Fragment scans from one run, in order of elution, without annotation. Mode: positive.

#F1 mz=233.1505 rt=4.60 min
strong (>30%): 233.1504
medium (5-30%): 110.0361 145.0785 165.9930 169.0801 179.0036 215.0199 221.0903
weak (<5%): 97.0555 105.0312 105.0669 121.0264 150.9866 184.1256 187.1446 199.1293 200.0160 203.1018 212.2389 220.0525

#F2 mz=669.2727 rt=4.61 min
strong (>30%): 669.2739
medium (5-30%): 227.1409 549.2375 609.2565 610.2523
weak (<5%): 123.0791 129.0697 131.0863 141.0678 143.0833 159.0817 163.0839 169.1009 185.1383 194.1090 206.0855 252.1279 309.1447 335.2220 337.1112 353.0987 354.0891 429.1848 430.1943 431.1943 449.2534 469.2307 489.2007 490.2114 529.2672 550.2535 609.1946 611.2660 666.3337 667.3238 667.3755

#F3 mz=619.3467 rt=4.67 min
strong (>30%): 202.0831 315.1679 327.1687 619.3492
medium (5-30%): 125.0934 133.0970 148.0697 180.1008 227.1229 316.1698 389.4501
weak (<5%): 107.8615 164.9551 166.0833 231.1214 269.1382 285.2227 315.0881 328.1631 331.9704 337.1001 349.1336 355.1174 411.1872 423.3151 425.2582 427.2289 450.1516 480.2509 529.7832 537.3163 565.3450 581.3350 583.3482 602.4211 603.3927

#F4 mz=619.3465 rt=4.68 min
strong (>30%): 202.0825 315.1674 619.3475
medium (5-30%): 148.0719 180.1013 203.0849 227.1272 316.1692 327.1673
weak (<5%): 139.0707 153.0919 167.0712 168.1001 181.1056 182.0385 234.0729 245.1349 261.1159 279.2404 297.1367 301.0992 303.1592 305.1762 328.1687 334.6623 367.1492 389.1976 393.0582 393.1896 411.2379 438.3027 456.2049 525.0049 581.3177 602.2970 617.3602

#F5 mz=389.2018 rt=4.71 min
strong (>30%): 238.0972 266.1269
medium (5-30%): 105.0313 154.0013 161.1308 163.0043 173.1342 182.0372 191.0428 199.1478 201.0392 208.9957 210.0648 215.1833 219.0512 221.1530 239.1116 247.0999 264.1007 306.9980 337.2602 338.2573 345.0488 349.1090 355.2675 356.2619 370.2615 371.2408 373.2413 373.2740 387.2148
weak (<5%): 133.0951 140.0038 149.0623 328.2778 343.2947

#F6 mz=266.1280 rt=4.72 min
strong (>30%): 89.0220 140.0009 145.0836 154.0037 163.0066 182.0339 191.0409 208.9974 210.0645 219.0583 237.0644 238.0904
medium (5-30%): 87.0443 90.0261 105.0347 117.0174 124.9631 126.0068 139.0979 149.0073 153.8941 163.0774 173.0738 183.0274 189.0433 201.0431 203.0583 207.0550 209.1208 209.9243 214.1010 225.0584 227.1310 241.0569 249.1807 250.0313

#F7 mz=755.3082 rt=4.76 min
strong (>30%): 695.2913 755.3105
medium (5-30%): 253.1575 254.1634 365.1313 515.2337 575.2455 635.2686 696.2853
weak (<5%): 163.1005 166.0733 167.0845 169.0992 178.0903 192.0964 195.1206 196.1246 211.1402 220.0972 271.1387 293.1920 301.1609 313.1778 314.1914 325.1837 361.2018 365.2440 373.1978 395.1827 423.2460 455.2046 456.2070 491.2141 560.2632 607.0045 636.2731

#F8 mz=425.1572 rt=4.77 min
strong (>30%): 425.1594
medium (5-30%): 97.0654 119.0893 121.1019 125.0954 131.1222 134.0985 138.0915 145.0951 155.1423 162.9804 165.1366 168.1064 180.9908 189.1333 194.1581 199.1082 203.0313 203.1648 205.0830 227.1238 235.1618 236.1394 251.2167 263.0984 264.9214 275.1303 299.1343 303.1730 317.1115 336.1951 405.2737 408.2915 409.2714 423.2404 423.3176

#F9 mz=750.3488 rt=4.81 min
strong (>30%): 167.0855 195.1174 253.1602 515.2211 635.2660 695.2896
medium (5-30%): 129.0677 141.0663 143.0821 149.0637 157.1021 161.0983 173.0948 196.1232 211.1446 254.1697 271.1551 311.1977 313.1834 331.1907 339.1482 373.2009 392.9713 395.1811 433.2185 433.2870 436.2260 451.2326 455.2058 553.2658 563.7039 575.2476 613.2917 614.2874 673.3069 748.4209

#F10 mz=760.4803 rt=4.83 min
strong (>30%): 757.3162 760.4863
medium (5-30%): 119.0961 125.0965 129.0576 153.0895 189.1163 227.1249 231.0567 239.1458 249.1461 281.1796 303.1670 343.2036 345.1735 346.1748 347.1721 397.2243 447.2685 449.2464 468.2912 469.0583 482.2614 537.3408 569.3271 636.2737 696.2940 697.2970 726.3968 743.4721 748.9185 756.3054 757.3980 758.3150 758.4377 758.4865

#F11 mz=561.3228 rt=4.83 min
strong (>30%): 83.0841 123.0387 126.0911 149.0618 175.0931 179.1005 189.1179 209.1437 227.1323 245.1419 279.1694 346.8641 355.2198 373.2178 387.2337 401.2195 415.2328 469.3351 525.3005 541.3049 543.3281 558.4235 559.3110
medium (5-30%): 188.1483 213.1183 261.1418 262.1161 319.1899 349.1570 401.1688 405.2533 446.2504 447.2767 509.3756 523.2891 529.2106

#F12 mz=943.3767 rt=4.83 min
strong (>30%): 943.3856
medium (5-30%): 93.0680 175.1122 179.0839 185.0920 193.0992 195.1119 227.0195 262.0512 301.2032 321.1826 343.1474 351.0566 381.2378 413.2697 444.7690 459.2565 491.2972 493.2845 519.3258 541.7062 542.2861 633.2907 639.7076 659.8846 689.7935 700.8620 717.8658 773.2458 796.3268 823.7886 939.4576 939.5651 940.4691 941.4575 941.5929

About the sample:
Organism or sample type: Homo sapiens
Acquired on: maXis
This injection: material: feces
Study: Danone fermentation study
Accession: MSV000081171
